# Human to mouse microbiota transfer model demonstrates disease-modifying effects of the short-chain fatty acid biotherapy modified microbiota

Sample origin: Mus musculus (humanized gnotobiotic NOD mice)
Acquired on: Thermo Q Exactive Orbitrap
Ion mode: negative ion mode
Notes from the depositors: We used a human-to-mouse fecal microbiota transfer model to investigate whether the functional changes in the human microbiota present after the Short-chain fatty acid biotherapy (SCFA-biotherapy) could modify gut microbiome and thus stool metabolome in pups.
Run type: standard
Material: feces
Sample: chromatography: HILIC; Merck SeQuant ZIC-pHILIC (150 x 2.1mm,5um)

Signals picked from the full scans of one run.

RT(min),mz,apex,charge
3.99,311.068,4.7e5,1
3.99,177.092,4.0e5,-
3.99,368.068,3.6e5,-
3.99,156.139,2.9e5,-
3.99,423.247,2.6e5,1
3.99,434.039,2.4e5,-
3.99,285.106,2.0e5,-
4.00,240.122,4.4e5,1
4.00,222.111,4.0e5,1
4.02,143.108,1.0e7,1
4.02,165.041,8.7e6,-
4.02,149.009,1.3e6,-
4.02,166.039,7.7e5,1
4.02,167.038,6.9e5,-
4.03,148.952,2.6e5,-
4.03,149.097,2.1e5,-
4.08,141.092,2.5e5,1
4.13,190.087,2.6e5,-
4.16,163.076,1.8e5,-
4.19,357.109,1.0e6,1
4.19,243.179,4.4e5,-
4.24,242.176,3.0e6,-
4.24,307.072,2.8e6,1
4.30,160.077,6.2e5,1
4.30,391.285,2.7e5,-
4.35,470.288,3.1e5,1
4.38,448.306,8.2e6,1
4.38,129.092,3.0e6,1
4.43,96.970,2.3e5,-
4.44,106.041,1.1e6,-
4.44,107.036,2.8e5,-
4.44,109.041,2.6e5,-
4.51,171.103,7.5e5,-
4.52,159.085,6.9e5,1
4.52,167.108,2.2e5,-
4.57,228.160,2.8e5,1
4.65,277.062,2.1e5,-
4.66,151.019,2.6e5,-
4.66,151.056,2.1e5,-
4.68,151.035,8.7e5,1
4.68,106.041,6.7e5,-
4.69,350.870,2.1e5,-
4.73,400.867,5.9e5,-
4.73,151.062,3.2e5,1
4.73,151.023,2.2e5,-
4.76,440.860,2.3e5,-
4.76,506.832,1.7e5,-
4.82,151.020,2.0e5,-
4.82,341.114,1.8e5,1
4.87,163.076,2.2e5,-
4.87,207.012,1.8e5,-
4.91,479.984,1.7e5,-
4.93,162.092,4.2e5,1
4.93,457.135,2.1e5,1
4.94,206.082,5.1e7,1
4.94,189.077,2.0e6,1
4.94,99.009,8.6e5,-
4.94,268.057,6.8e5,1
4.94,488.308,3.4e5,-
4.94,246.074,3.3e5,1
4.94,312.046,2.2e5,-
4.94,413.171,1.9e5,-
4.96,149.061,2.6e6,1
4.96,334.028,7.6e5,1
4.96,374.021,5.1e5,-
4.96,435.153,4.3e5,1
4.96,214.145,4.3e5,1
4.96,291.058,3.5e5,-
4.96,535.289,3.4e5,1
4.97,290.064,7.5e5,-
4.97,228.064,6.9e5,1
4.97,206.066,4.2e5,-
4.97,206.102,4.0e5,-
4.97,439.992,3.3e5,-
4.97,206.056,2.8e5,-
4.99,94.980,1.7e6,-
4.99,193.051,2.3e5,-
5.01,174.056,7.6e5,1
5.02,173.118,5.7e5,-
5.02,208.061,4.7e5,-
5.02,107.050,3.1e5,-
5.02,159.032,2.0e5,-
5.02,199.097,1.8e5,-
5.04,115.076,3.1e7,1
5.04,112.985,1.0e7,1
5.04,176.035,2.3e6,1
5.04,157.087,1.2e6,1
5.04,185.082,5.3e5,-
5.04,236.105,3.9e5,-
5.04,129.056,3.7e5,-
5.04,92.050,3.2e5,-
5.04,159.066,2.8e5,-
5.04,741.497,2.7e5,-
5.04,261.135,2.2e5,-
5.04,169.087,2.1e5,-
5.04,237.134,2.1e5,-
5.04,175.097,2.0e5,-
5.04,297.134,1.9e5,-
5.04,159.103,1.9e5,-
5.05,164.035,6.5e7,1
5.05,120.045,6.0e6,1
5.05,314.067,3.8e6,1
5.05,156.530,1.6e6,2
5.05,136.040,1.6e6,1
5.05,151.053,9.3e5,-
5.05,298.190,7.9e5,2
5.05,243.160,7.6e5,-
5.05,237.124,7.1e5,1
5.05,143.071,6.7e5,-
5.05,151.050,5.9e5,-
5.05,597.386,4.9e5,1
5.05,121.076,3.6e5,-
5.05,237.062,3.1e5,-
5.05,132.045,2.9e5,-
5.05,165.032,2.8e5,-
5.05,135.045,2.5e5,-
5.05,174.986,2.2e5,-
5.05,200.129,2.0e5,-
5.05,187.097,2.0e5,-
5.05,109.029,1.9e5,-
5.05,185.045,1.8e5,-
5.07,186.017,1.8e5,-
5.07,249.012,1.7e5,-
5.08,151.040,1.2e8,1
5.08,106.041,1.1e6,-
5.08,377.062,2.4e5,-
5.10,225.161,2.4e6,1
5.10,465.969,3.0e5,-
5.11,135.009,3.5e5,-
5.11,192.101,2.1e5,-
5.11,151.014,2.0e5,-
5.13,94.980,1.8e6,-
5.13,425.977,5.3e5,-
5.13,192.090,2.2e5,-
5.13,185.106,2.1e5,-
5.14,320.012,1.0e6,-
5.14,371.218,6.4e5,1
5.14,150.056,5.2e5,-
5.14,277.043,3.8e5,-
5.16,407.122,6.8e5,1
5.16,254.041,6.7e5,1
5.16,151.023,4.3e5,-
5.17,192.066,6.4e7,1
5.17,385.140,2.7e5,1
5.19,214.048,9.3e5,-
5.19,360.005,7.3e5,1
5.19,151.063,3.3e5,-
5.19,429.103,3.1e5,-
5.19,90.971,1.7e5,-
5.21,276.049,8.2e5,-
5.21,118.904,7.6e5,-
5.21,192.048,4.5e5,-
5.21,451.086,3.3e5,1
5.22,116.907,7.4e5,-
5.22,162.894,2.9e5,-
5.22,192.100,2.4e5,-
5.22,93.034,2.2e5,-
5.22,232.059,1.7e5,-
5.24,144.045,3.5e6,1
5.24,298.031,2.5e5,-
5.25,192.037,4.0e5,-
5.25,160.897,2.9e5,-
5.25,180.034,2.2e5,-
5.27,91.022,1.5e6,-
5.27,120.901,2.6e5,-
5.27,224.894,1.8e5,-
5.28,192.096,3.4e5,-
5.28,222.897,1.7e5,-
5.31,96.970,3.1e5,-
5.33,91.022,2.5e6,-
5.33,146.025,4.7e5,-
5.33,531.941,1.9e5,-
5.34,162.056,4.6e5,-
5.34,257.045,3.1e5,1
5.38,205.062,2.0e5,-
5.42,121.029,2.4e7,1
5.48,121.015,2.1e5,-
5.53,106.041,6.6e5,-
5.53,92.022,2.2e5,-
5.56,101.061,4.4e5,1
5.56,146.966,4.3e5,-
5.56,241.073,2.5e5,-
5.59,92.021,2.8e5,-
5.63,93.019,2.2e5,-
5.66,92.021,3.7e5,-
5.67,400.867,6.5e5,-
5.69,93.019,3.1e5,-
5.72,416.841,2.0e5,-
5.72,92.025,1.9e5,-
5.75,132.045,5.5e5,1
5.75,92.021,4.6e5,-
5.75,181.992,1.7e5,1
5.77,91.022,8.1e6,1
5.85,173.072,1.2e7,1
5.86,106.041,6.8e5,-
5.89,96.970,2.7e5,-
5.91,506.831,2.1e5,-
6.00,136.077,1.3e6,-
6.00,204.116,3.7e5,-
6.00,96.970,2.3e5,-
6.02,204.108,2.2e5,-
6.05,244.906,2.3e5,-
6.50,106.041,5.4e5,1
6.56,156.530,3.0e5,-
6.60,314.067,6.8e5,1
6.61,192.066,2.8e7,1
6.61,225.161,1.7e6,-
6.61,320.012,6.1e5,1
6.61,276.049,4.6e5,-
6.61,214.048,4.6e5,-
6.61,360.005,4.2e5,1
6.61,254.041,4.1e5,1
6.61,425.977,3.0e5,1
6.61,407.122,1.9e5,1
6.63,514.324,4.1e6,1
6.63,451.328,2.7e6,1
6.63,101.061,6.4e5,1
6.63,535.289,3.2e5,1
6.63,741.499,2.7e5,-
6.64,739.497,1.0e6,-
6.66,513.329,1.2e6,-
6.66,114.936,3.8e5,-
6.66,226.164,2.5e5,-
6.67,487.305,1.2e6,1
6.67,397.198,6.1e5,1
6.67,713.473,2.4e5,-
6.69,677.496,9.3e5,-
6.69,204.098,1.8e5,-
6.70,270.096,4.4e5,-
6.72,204.124,5.9e7,1
6.72,267.120,2.9e6,1
6.72,240.101,2.1e6,1
6.72,226.106,2.0e6,1
6.72,248.088,5.4e5,1
6.72,489.303,4.9e5,1
6.72,417.241,4.2e5,1
6.72,288.085,3.0e5,-
6.72,143.071,2.4e5,-
6.74,678.499,4.6e5,-
6.74,325.083,3.2e5,1
6.74,116.934,2.4e5,-
6.75,121.029,6.8e7,1
6.75,204.091,2.5e5,-
6.75,204.162,1.8e5,-
6.75,157.051,1.8e5,-
6.75,154.087,1.7e5,-
6.77,187.051,6.7e5,1
6.80,129.056,5.0e5,1
6.80,144.045,4.4e5,-
6.81,133.087,1.4e6,-
6.88,285.073,5.7e5,1
6.89,125.036,1.6e7,1
6.89,277.059,9.6e5,1
6.89,263.065,7.2e5,1
6.89,325.065,6.9e5,1
6.89,483.173,3.9e5,1
6.89,369.029,2.5e5,1
6.91,241.083,5.0e6,1
6.91,304.078,2.5e6,1
6.91,303.057,4.5e5,1
6.91,347.047,2.2e5,1
6.92,325.044,4.6e5,1
6.95,99.009,1.7e5,-
6.99,145.051,3.2e5,1
7.03,106.041,5.1e5,-
7.11,117.056,7.1e6,1
7.11,131.035,3.0e5,1
7.13,99.009,3.0e5,-
7.13,96.970,2.3e5,-
7.16,194.046,1.1e6,1
7.16,390.886,1.7e5,-
7.19,284.922,1.8e5,-
7.21,96.970,2.5e5,-
7.21,176.035,1.7e5,1
7.22,125.036,1.2e7,1
7.22,165.028,3.5e5,-
7.45,113.036,3.7e5,1
7.46,87.045,8.4e5,-
7.48,202.099,7.5e5,-
7.54,147.066,1.3e6,1
7.57,90.971,1.7e5,-
7.65,137.036,2.9e5,-
7.88,180.030,7.2e5,1
7.93,190.051,2.1e5,-
8.09,255.089,2.3e6,1
8.17,136.040,2.0e6,1
8.23,115.040,6.9e5,1
8.38,179.035,2.4e6,1
8.50,151.012,3.5e5,-
8.52,111.020,5.9e6,1
8.52,160.040,2.3e6,1
8.57,90.971,2.2e5,-
8.58,223.036,2.1e5,1
8.62,204.030,2.0e5,1
8.66,123.902,5.2e5,-
8.68,153.019,4.4e6,1
8.68,125.900,3.5e5,-
8.70,218.103,9.2e5,-
8.76,416.841,3.0e5,-
8.77,90.971,2.3e5,-
8.87,90.971,2.6e5,-
8.97,185.082,1.7e5,1
8.98,106.041,1.8e5,-
9.18,174.056,7.0e5,1
9.26,90.971,2.7e5,-
9.26,110.976,1.9e5,-
9.32,185.106,2.6e5,-
9.34,371.218,9.6e5,-
9.43,372.222,2.0e5,-
9.50,328.045,4.6e6,-
9.53,350.027,3.3e5,1
9.55,112.052,1.2e6,1
9.55,329.049,5.3e5,1
9.55,103.040,4.5e5,-
9.55,90.971,3.0e5,-
9.67,90.971,3.0e5,-
9.72,111.020,5.5e5,-
9.72,367.881,3.3e5,-
9.72,824.725,2.3e5,-
9.72,291.895,2.2e5,-
9.74,506.832,4.5e5,-
9.74,484.850,2.2e5,-
9.75,364.873,1.7e5,-
9.75,500.819,1.7e5,-
9.77,612.796,3.9e5,1
9.78,440.860,5.1e5,-
9.78,347.886,4.7e5,1
9.78,106.041,3.9e5,-
9.78,546.823,1.8e5,-
9.80,160.040,1.1e7,1
9.80,116.050,1.6e6,1
9.80,90.971,3.3e5,-
9.81,243.062,3.9e5,1
9.81,306.058,2.7e5,1
9.81,344.877,2.4e5,-
9.83,111.020,1.0e6,1
9.83,394.850,2.1e5,-
9.88,137.024,8.6e6,1
9.91,110.025,1.0e6,-
9.99,267.060,2.0e5,-
10.00,100.004,6.9e5,1
10.02,245.078,2.2e6,1
10.02,194.064,4.0e5,-
10.02,174.041,2.0e5,-
10.03,308.073,4.2e5,1
10.03,89.024,4.2e5,1
10.03,383.966,3.0e5,1
10.03,433.063,1.8e5,1
10.05,194.046,6.0e7,1
10.05,216.028,1.7e6,1
10.05,100.004,8.0e5,-
10.05,256.020,7.4e5,1
10.05,361.984,5.5e5,1
10.05,150.056,5.4e5,1
10.05,321.992,5.2e5,1
10.05,90.971,3.4e5,-
10.05,93.034,2.7e5,-
10.05,455.044,2.6e5,-
10.05,411.080,2.3e5,1
10.05,561.009,2.1e5,-
10.05,440.131,2.1e5,1
10.06,427.956,3.4e5,1
10.06,278.028,2.7e5,-
10.08,194.080,2.9e5,-
10.08,449.938,2.6e5,1
10.10,533.920,3.3e5,1
10.14,381.426,2.0e5,-
10.14,361.430,2.0e5,-
10.25,226.083,4.7e5,1
10.25,151.040,2.6e5,-
10.28,196.073,3.4e6,1
10.30,152.035,2.8e6,1
10.32,172.958,2.0e5,-
10.46,256.094,1.4e6,1
10.46,91.040,6.7e5,1
10.54,128.035,4.0e5,1
10.60,237.091,8.6e5,1
10.74,187.072,5.1e6,1
10.74,257.089,1.4e6,1
10.74,209.054,1.8e5,-
10.76,125.047,1.8e5,-
10.79,320.085,3.1e5,1
11.05,130.087,1.2e6,1
11.06,378.886,1.7e5,-
11.11,137.024,3.3e6,1
11.16,455.097,5.3e5,-
11.25,110.036,5.2e5,1
11.27,177.040,1.7e5,-
11.30,187.098,4.1e5,1
11.35,90.971,4.6e5,-
11.54,146.966,2.6e6,-
11.56,546.823,2.7e5,-
11.57,145.971,2.3e5,-
11.59,101.981,2.9e5,-
11.76,167.020,2.3e5,-
11.76,252.013,1.8e5,-
11.78,121.029,2.8e5,1
11.81,167.035,2.8e7,1
11.81,149.024,7.5e5,-
11.81,123.045,3.8e5,-
